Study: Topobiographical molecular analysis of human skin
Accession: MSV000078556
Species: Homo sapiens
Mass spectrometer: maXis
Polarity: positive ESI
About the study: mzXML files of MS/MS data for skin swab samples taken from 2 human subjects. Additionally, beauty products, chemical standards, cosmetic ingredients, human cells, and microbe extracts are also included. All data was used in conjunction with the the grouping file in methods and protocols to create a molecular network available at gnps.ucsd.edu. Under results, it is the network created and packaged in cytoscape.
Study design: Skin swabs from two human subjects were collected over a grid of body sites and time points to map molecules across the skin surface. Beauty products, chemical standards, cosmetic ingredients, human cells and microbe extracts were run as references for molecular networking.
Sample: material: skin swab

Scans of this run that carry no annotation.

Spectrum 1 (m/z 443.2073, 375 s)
95.084 | 4
114.968 | 4
133.085 | 9
195.121 | 13
203.060 | 4
227.195 | 17
305.241 | 5
318.235 | 4
340.204 | 4
344.270 | 5
351.261 | 4
363.247 | 7
363.308 | 32
364.242 | 4
364.314 | 16
417.386 | 4
441.343 | 6
443.204 | 100

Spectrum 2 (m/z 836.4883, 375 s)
147.087 | 6
227.197 | 24
228.200 | 8
320.293 | 6
336.311 | 12
341.264 | 100
342.267 | 15
343.266 | 7
417.267 | 6
418.268 | 6
421.221 | 57
422.224 | 18
423.221 | 16
436.294 | 11
437.193 | 6
443.202 | 10
818.553 | 8
834.578 | 29

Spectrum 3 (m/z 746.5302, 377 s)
123.071 | 8
169.121 | 8
178.113 | 11
227.201 | 71
228.208 | 23
238.100 | 8
255.228 | 20
449.117 | 9
469.267 | 8
641.878 | 9
715.387 | 8
729.498 | 20
730.507 | 9
736.476 | 9
743.504 | 12
744.497 | 8
744.533 | 11
746.527 | 100

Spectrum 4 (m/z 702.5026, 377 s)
109.098 | 7
131.080 | 7
133.087 | 11
210.113 | 7
227.198 | 100
228.200 | 20
309.182 | 9
309.206 | 7
342.254 | 11
359.278 | 8
362.726 | 8
365.134 | 12
579.429 | 8
663.331 | 8
685.472 | 15
686.469 | 21
699.466 | 14
702.495 | 91

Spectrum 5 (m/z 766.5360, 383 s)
118.076 | 7
155.105 | 7
159.127 | 7
177.109 | 6
201.113 | 8
247.199 | 7
315.196 | 7
346.282 | 7
349.189 | 7
365.131 | 9
433.783 | 8
502.308 | 8
608.117 | 7
749.496 | 20
757.439 | 7
763.827 | 7
764.107 | 7
766.529 | 100

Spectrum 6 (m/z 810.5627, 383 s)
121.059 | 6
133.085 | 11
175.104 | 7
176.916 | 7
177.122 | 7
186.895 | 7
207.026 | 7
255.218 | 9
277.089 | 7
290.182 | 6
291.235 | 7
355.147 | 7
365.207 | 8
395.223 | 6
698.729 | 7
794.537 | 9
807.496 | 8
810.558 | 100

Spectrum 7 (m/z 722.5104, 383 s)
89.061 | 7
112.090 | 8
130.085 | 8
149.090 | 8
183.110 | 9
298.769 | 9
337.150 | 8
359.221 | 8
365.136 | 27
366.132 | 11
379.151 | 11
425.174 | 8
571.066 | 10
641.346 | 11
705.469 | 23
706.469 | 10
720.549 | 10
722.502 | 100

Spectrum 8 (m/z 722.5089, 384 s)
117.093 | 7
133.085 | 12
159.120 | 7
161.097 | 8
177.115 | 11
205.157 | 8
247.201 | 13
283.261 | 11
331.121 | 7
353.217 | 7
365.130 | 18
379.144 | 17
404.734 | 7
579.315 | 8
621.363 | 9
705.470 | 29
706.477 | 10
722.505 | 100

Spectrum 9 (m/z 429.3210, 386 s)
98.984 | 7
121.103 | 7
125.093 | 7
131.071 | 8
168.109 | 7
240.230 | 24
241.231 | 7
245.128 | 8
258.241 | 11
270.224 | 7
307.144 | 10
317.286 | 7
323.171 | 7
329.686 | 9
388.250 | 7
389.156 | 9
427.114 | 7
429.317 | 100

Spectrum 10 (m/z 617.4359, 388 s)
133.085 | 23
254.212 | 10
319.219 | 14
320.228 | 12
337.100 | 15
346.711 | 11
481.251 | 11
493.841 | 11
531.249 | 14
538.370 | 11
608.926 | 20
609.063 | 11
609.415 | 15
614.487 | 25
614.704 | 11
615.396 | 11
615.486 | 18
617.432 | 100

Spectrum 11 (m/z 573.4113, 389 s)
102.067 | 10
131.070 | 8
133.084 | 23
173.087 | 8
177.112 | 11
210.115 | 6
221.139 | 10
320.196 | 6
496.341 | 5
532.619 | 5
564.895 | 10
565.214 | 6
565.400 | 13
565.904 | 7
567.868 | 6
570.454 | 24
571.457 | 14
573.407 | 100

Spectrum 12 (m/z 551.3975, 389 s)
133.085 | 9
177.104 | 5
257.243 | 4
451.348 | 4
458.788 | 6
461.269 | 5
468.391 | 8
469.387 | 7
473.345 | 27
474.349 | 15
542.883 | 28
543.377 | 18
543.876 | 9
545.362 | 14
549.342 | 4
549.704 | 4
549.890 | 11
551.392 | 100

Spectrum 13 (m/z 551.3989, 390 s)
102.067 | 7
133.086 | 13
177.108 | 11
451.363 | 9
461.265 | 8
468.386 | 37
469.390 | 11
470.392 | 6
473.344 | 100
474.346 | 34
475.353 | 9
542.880 | 19
543.381 | 16
543.880 | 8
545.357 | 7
545.859 | 7
549.890 | 14
551.392 | 79

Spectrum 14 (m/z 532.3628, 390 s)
133.085 | 23
177.111 | 24
221.141 | 18
265.161 | 11
289.159 | 11
333.190 | 11
436.768 | 18
451.361 | 70
452.367 | 19
520.868 | 65
521.371 | 29
521.872 | 12
523.348 | 35
523.846 | 36
529.382 | 71
529.882 | 85
530.378 | 38
532.362 | 100

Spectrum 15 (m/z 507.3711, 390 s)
133.084 | 16
177.113 | 17
221.134 | 11
313.740 | 5
317.702 | 6
333.194 | 5
379.790 | 5
414.765 | 7
429.321 | 12
498.855 | 53
499.358 | 53
499.855 | 14
500.360 | 7
501.331 | 13
501.832 | 12
502.334 | 5
505.871 | 8
507.370 | 100

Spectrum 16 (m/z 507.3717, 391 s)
102.068 | 4
124.078 | 4
133.084 | 14
177.111 | 7
188.100 | 6
257.247 | 5
335.753 | 4
414.764 | 4
417.236 | 6
425.366 | 4
498.855 | 78
499.356 | 33
499.856 | 19
500.361 | 7
501.333 | 28
501.832 | 14
505.865 | 9
507.368 | 100

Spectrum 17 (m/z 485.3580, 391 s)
133.084 | 18
177.111 | 8
335.747 | 5
384.233 | 11
392.750 | 12
465.376 | 13
466.378 | 5
468.322 | 9
476.841 | 67
477.342 | 42
477.841 | 15
478.346 | 14
479.319 | 44
479.819 | 20
480.323 | 9
482.399 | 12
483.411 | 6
485.356 | 100

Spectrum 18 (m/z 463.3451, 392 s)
133.084 | 12
208.138 | 5
243.156 | 5
257.247 | 5
265.162 | 5
362.221 | 8
370.733 | 10
373.211 | 13
446.317 | 7
446.819 | 6
454.828 | 100
455.328 | 66
455.831 | 12
457.305 | 43
457.808 | 14
458.307 | 7
461.836 | 5
463.342 | 73

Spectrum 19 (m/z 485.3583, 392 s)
133.085 | 21
177.112 | 12
183.215 | 6
384.234 | 7
392.746 | 13
395.224 | 8
465.377 | 9
466.382 | 8
476.841 | 100
477.344 | 50
477.845 | 18
479.315 | 46
479.820 | 12
482.405 | 22
483.368 | 11
483.402 | 11
483.844 | 9
485.352 | 76

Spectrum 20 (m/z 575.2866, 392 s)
133.082 | 5
142.937 | 8
163.074 | 8
177.108 | 6
193.087 | 8
195.130 | 6
207.137 | 13
257.250 | 11
265.103 | 5
301.271 | 6
323.810 | 6
399.146 | 6
427.294 | 6
456.329 | 6
495.326 | 6
495.390 | 17
572.457 | 7
575.285 | 100

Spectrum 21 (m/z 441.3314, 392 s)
133.085 | 16
177.111 | 14
221.138 | 9
257.246 | 8
335.756 | 7
340.208 | 10
348.723 | 15
351.200 | 12
421.354 | 7
424.301 | 9
425.309 | 6
432.814 | 100
433.314 | 68
433.815 | 11
434.327 | 8
435.294 | 49
435.793 | 24
441.326 | 37

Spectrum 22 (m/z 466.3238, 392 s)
133.086 | 29
177.110 | 32
221.138 | 14
298.171 | 16
373.211 | 33
451.361 | 14
454.829 | 71
455.330 | 62
455.826 | 28
456.333 | 29
457.306 | 100
457.805 | 63
458.309 | 30
463.296 | 15
463.339 | 18
463.843 | 35
464.339 | 21
466.320 | 57

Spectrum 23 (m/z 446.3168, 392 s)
133.085 | 16
188.100 | 20
221.134 | 13
232.128 | 10
243.155 | 13
333.194 | 11
351.197 | 31
351.703 | 23
362.224 | 25
435.296 | 100
435.794 | 64
436.295 | 31
439.827 | 31
440.326 | 16
443.279 | 13
443.332 | 25
443.805 | 85
444.307 | 32

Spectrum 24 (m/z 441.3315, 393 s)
133.084 | 19
177.111 | 8
221.138 | 8
254.145 | 9
340.209 | 20
348.719 | 11
351.197 | 20
351.696 | 9
421.349 | 9
424.302 | 17
424.801 | 8
432.815 | 100
433.315 | 61
433.818 | 15
435.292 | 61
435.794 | 29
439.823 | 9
441.327 | 54

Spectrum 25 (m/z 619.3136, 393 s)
107.007 | 2
142.938 | 5
151.032 | 2
195.061 | 3
199.091 | 2
221.075 | 3
237.074 | 2
239.084 | 4
265.101 | 2
287.151 | 3
309.131 | 2
495.336 | 2
499.359 | 16
500.362 | 5
515.351 | 5
539.350 | 5
616.482 | 2
619.310 | 100

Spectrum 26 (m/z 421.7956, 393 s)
113.132 | 15
133.083 | 25
155.097 | 23
177.113 | 15
243.148 | 16
276.155 | 16
329.185 | 21
340.208 | 18
360.243 | 16
410.801 | 51
411.301 | 45
411.803 | 20
413.279 | 100
413.782 | 79
414.276 | 18
419.274 | 15
419.315 | 20
421.792 | 54

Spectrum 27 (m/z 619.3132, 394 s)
149.017 | 2
151.032 | 2
221.137 | 2
237.072 | 2
239.086 | 2
275.198 | 2
283.259 | 2
288.145 | 2
327.201 | 2
363.247 | 3
499.356 | 8
500.365 | 5
515.350 | 2
539.409 | 5
540.421 | 2
616.487 | 3
617.376 | 2
619.309 | 100

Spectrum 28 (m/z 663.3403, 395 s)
221.137 | 2
239.084 | 3
243.119 | 2
265.102 | 2
283.111 | 2
287.139 | 4
309.130 | 2
499.353 | 2
543.385 | 20
544.387 | 5
545.387 | 2
561.398 | 4
562.405 | 2
563.402 | 6
583.444 | 2
659.517 | 3
660.516 | 3
663.335 | 100

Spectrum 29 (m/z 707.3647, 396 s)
195.057 | 3
222.142 | 4
239.088 | 5
283.259 | 4
287.151 | 3
309.132 | 3
365.136 | 7
587.412 | 38
588.417 | 12
589.410 | 3
605.425 | 6
606.430 | 6
607.428 | 9
627.464 | 4
687.513 | 5
703.537 | 4
704.540 | 3
707.363 | 100

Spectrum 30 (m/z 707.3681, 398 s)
133.084 | 7
151.032 | 4
177.112 | 4
239.088 | 7
283.261 | 4
365.132 | 4
459.286 | 6
587.412 | 32
588.418 | 10
605.426 | 5
606.430 | 10
607.426 | 4
608.423 | 5
627.468 | 12
628.477 | 6
703.547 | 9
704.541 | 10
707.362 | 100
